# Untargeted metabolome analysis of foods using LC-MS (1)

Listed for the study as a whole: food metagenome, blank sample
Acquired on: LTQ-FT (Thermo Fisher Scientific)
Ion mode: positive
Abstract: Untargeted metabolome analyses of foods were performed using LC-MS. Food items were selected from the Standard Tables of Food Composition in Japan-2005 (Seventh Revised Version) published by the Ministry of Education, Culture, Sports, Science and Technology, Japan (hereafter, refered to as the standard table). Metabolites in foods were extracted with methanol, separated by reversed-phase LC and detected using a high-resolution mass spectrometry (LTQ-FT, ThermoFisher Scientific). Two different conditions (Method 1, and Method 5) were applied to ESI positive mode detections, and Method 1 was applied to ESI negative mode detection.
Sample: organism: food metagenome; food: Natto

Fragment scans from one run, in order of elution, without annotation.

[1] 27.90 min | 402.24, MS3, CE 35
154.9992	7
203.0888	5
244.1573	6
255.9516	6
274.1411	23
331.0186	8
356.0640	21
367.0866	6
374.2647	8
384.1789	100

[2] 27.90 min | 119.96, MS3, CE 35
92.9860	80
103.0196	100

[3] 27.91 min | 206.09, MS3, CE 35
131.0426	6
132.1553	6
135.0678	8
159.9903	100
163.8893	46
178.1115	47
188.0938	34

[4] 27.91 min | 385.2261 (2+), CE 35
185.1688	6
213.0900	28
279.1790	31
376.0503	5
557.3959	100

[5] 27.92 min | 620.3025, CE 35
217.1347	9
244.9854	23
377.1742	100
443.2705	7
488.3068	15
505.2925	23
585.3074	8
601.3790	10
602.3869	20
603.3446	66

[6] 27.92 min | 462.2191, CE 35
159.0499	12
186.8472	9
260.1761	8
313.1951	12
318.2073	7
331.1381	100
357.1650	9
426.1859	17
443.4082	7
444.2584	75

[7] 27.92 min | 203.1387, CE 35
131.9769	100
156.9319	71
185.0280	54

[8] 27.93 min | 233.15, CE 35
73.9756	5
132.0553	16
187.0858	53
215.0498	100

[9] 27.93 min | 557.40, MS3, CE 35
226.1730	24
240.0137	20
323.3123	57
363.2935	21
416.3173	15
434.3777	43
452.3267	34
460.4111	100
470.3555	68
539.2731	77

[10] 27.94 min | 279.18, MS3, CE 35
105.9441	8
165.2490	11
217.6400	7
222.8965	10
235.6594	23
256.1592	7
261.2081	32
261.9508	8
270.2290	100

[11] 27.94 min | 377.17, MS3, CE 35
217.1399	36
245.0867	100
280.1669	10
359.1687	6
360.2488	11

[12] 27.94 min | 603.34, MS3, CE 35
359.6970	23
360.3398	30
488.3777	22
506.2643	24
516.2443	27
557.3530	25
558.4631	30
575.3779	18
585.3160	100
586.4001	85

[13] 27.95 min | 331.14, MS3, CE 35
145.0951	15
159.0181	12
241.9503	9
244.1882	22
260.1962	16
285.1748	17
286.0644	10
295.0752	10
303.2092	34
313.1877	100

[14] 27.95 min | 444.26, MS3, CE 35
218.1040	8
299.9966	11
316.1507	17
380.2471	8
398.2552	49
399.0251	7
408.3467	37
409.1678	9
416.4536	20
426.3115	100

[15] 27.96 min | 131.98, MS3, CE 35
85.9986	100

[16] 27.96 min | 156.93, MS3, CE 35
85.9187	100
100.0062	11
100.9671	6
139.1170	13

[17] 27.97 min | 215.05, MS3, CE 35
86.0291	4
132.0980	14
168.9849	8
172.1077	11
187.1306	100
197.0022	5

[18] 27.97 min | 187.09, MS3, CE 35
85.9263	18
101.0428	80
126.0167	10
141.9778	23
143.0007	100
169.0835	12

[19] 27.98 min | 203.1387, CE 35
131.9904	100
157.0485	65
184.9374	52

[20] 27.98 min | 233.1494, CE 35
73.9453	6
131.9541	14
187.1699	49
215.0294	100

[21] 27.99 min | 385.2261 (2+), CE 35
185.1443	7
213.0968	31
279.1753	30
376.0237	6
557.3871	100

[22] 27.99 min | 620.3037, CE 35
217.1409	7
245.0563	19
377.2129	100
443.3635	9
488.3381	15
505.4326	19
585.4067	6
601.3514	7
602.4122	20
603.3721	62

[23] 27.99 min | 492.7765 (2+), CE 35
242.1690	10
344.3754	4
372.2750	14
372.9199	6
531.3597	12
743.4416	100
744.4954	36

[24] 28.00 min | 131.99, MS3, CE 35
85.9783	100

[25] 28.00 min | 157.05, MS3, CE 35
85.9200	100
99.9535	4
100.9949	9
128.6376	7
138.9994	7

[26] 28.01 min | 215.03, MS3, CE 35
131.8804	20
169.1343	9
172.1344	10
187.1142	100
196.9986	17

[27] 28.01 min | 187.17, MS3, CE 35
73.9861	6
83.9729	6
85.9947	12
100.9741	64
125.9886	7
142.0654	23
143.0943	100
169.0342	10
170.0092	4

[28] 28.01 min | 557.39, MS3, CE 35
226.1917	22
258.1405	19
323.2576	44
355.3126	28
363.2502	29
434.3611	57
452.3629	44
460.2885	100
470.3746	57
539.4808	93

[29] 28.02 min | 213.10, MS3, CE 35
185.1242	100

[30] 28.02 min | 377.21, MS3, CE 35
217.1906	27
245.0424	100
280.1833	7
359.3454	8
360.2320	9
